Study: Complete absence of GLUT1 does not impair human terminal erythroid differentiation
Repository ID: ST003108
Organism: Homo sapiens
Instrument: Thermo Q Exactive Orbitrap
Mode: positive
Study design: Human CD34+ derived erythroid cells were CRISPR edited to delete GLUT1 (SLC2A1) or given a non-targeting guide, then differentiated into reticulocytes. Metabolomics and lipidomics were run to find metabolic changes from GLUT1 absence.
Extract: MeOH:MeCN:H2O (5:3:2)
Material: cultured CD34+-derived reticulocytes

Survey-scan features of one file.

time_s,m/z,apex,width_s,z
40,118.123,9.4e4,1,-
40,248.059,9.4e4,1,-
40,298.570,8.8e4,1,-
40,158.154,8.6e4,2,-
40,123.044,8.5e4,2,-
40,158.117,7.6e4,1,-
40,498.112,7.6e4,2,-
40,142.086,6.9e4,2,-
40,228.232,3.8e4,65,-
40,182.081,2.5e5,2,-
40,137.046,2.5e5,2,-
40,248.149,2.2e5,1,-
40,450.031,2.1e5,2,-
40,472.013,2.0e5,2,-
40,210.112,1.7e5,1,-
40,509.969,1.7e5,2,-
40,493.995,1.5e5,2,-
40,121.040,1.4e5,2,-
40,225.016,1.3e5,4,-
40,247.166,1.2e5,1,-
40,380.148,1.2e5,1,-
40,251.970,1.1e5,2,-
40,466.005,1.1e5,2,-
40,275.567,1.1e5,2,-
40,261.058,7.3e4,2,-
40,279.159,6.6e4,78,-
40,124.087,5.7e4,3,-
40,355.955,4.7e4,3,-
40,515.977,4.4e4,2,-
40,84.045,2.3e5,5,-
40,215.139,1.9e5,3,-
40,152.032,1.2e5,5,-
40,245.099,8.3e4,2,-
40,113.000,7.0e4,6,-
41,174.014,9.9e4,4,-
41,283.019,6.3e4,7,-
41,189.988,4.0e4,2,-
41,338.836,3.5e4,4,-
41,184.058,3.5e4,2,-
41,372.751,3.1e4,3,-
41,300.862,1.9e5,6,-
41,260.106,9.9e4,2,-
41,336.839,9.3e4,6,-
41,100.989,9.1e4,7,-
41,342.847,7.7e4,6,-
41,217.105,5.7e4,3,-
41,374.795,4.2e4,3,-
41,131.010,3.9e4,3,-
41,322.862,3.8e4,3,-
41,290.766,3.4e4,3,-
41,100.917,2.5e4,3,-
41,196.961,2.5e4,5,-
41,414.735,2.5e4,2,-
41,370.754,2.4e4,2,-
41,140.011,2.0e5,5,-
41,284.889,1.8e5,5,-
41,382.865,1.7e5,5,-
41,124.938,1.6e5,9,-
41,260.870,6.7e4,7,-
41,420.821,5.7e4,4,-
41,414.813,5.5e4,3,-
41,253.054,4.9e4,3,-
41,356.777,4.9e4,3,-
41,360.818,3.7e4,4,-
41,253.008,3.7e4,3,-
41,256.899,3.4e4,5,-
41,502.824,2.9e4,4,-
41,111.056,2.7e4,33,-
41,129.139,2.7e4,4,-
42,294.854,8.6e4,5,-
42,372.101,3.4e4,63,-
42,398.839,1.5e5,6,-
42,436.796,3.6e4,3,-
42,344.844,2.9e4,2,-
42,80.974,1.8e4,2,-
43,244.896,6.8e4,7,-
43,145.097,5.0e4,7,-
43,518.799,3.3e4,4,-
43,360.884,3.3e4,4,-
43,98.061,3.0e4,7,-
43,478.780,2.4e4,3,-
43,404.847,4.7e4,5,-
43,376.858,3.0e4,3,-
43,127.087,2.4e4,10,-
43,127.979,1.9e4,5,-
43,202.101,1.7e4,2,-
43,171.149,1.2e5,66,-
43,131.118,1.1e5,58,-
43,189.052,7.9e4,4,-
43,240.925,6.9e4,5,-
43,86.061,6.3e4,46,-
43,79.022,4.6e4,63,-
43,133.097,2.3e4,10,-
43,87.056,2.2e4,29,-
44,112.087,1.3e5,62,-
44,117.103,1.1e5,7,-
44,129.102,2.5e4,8,-
44,225.060,1.8e4,3,-
45,142.117,1.6e5,62,-
45,148.097,5.8e4,25,-
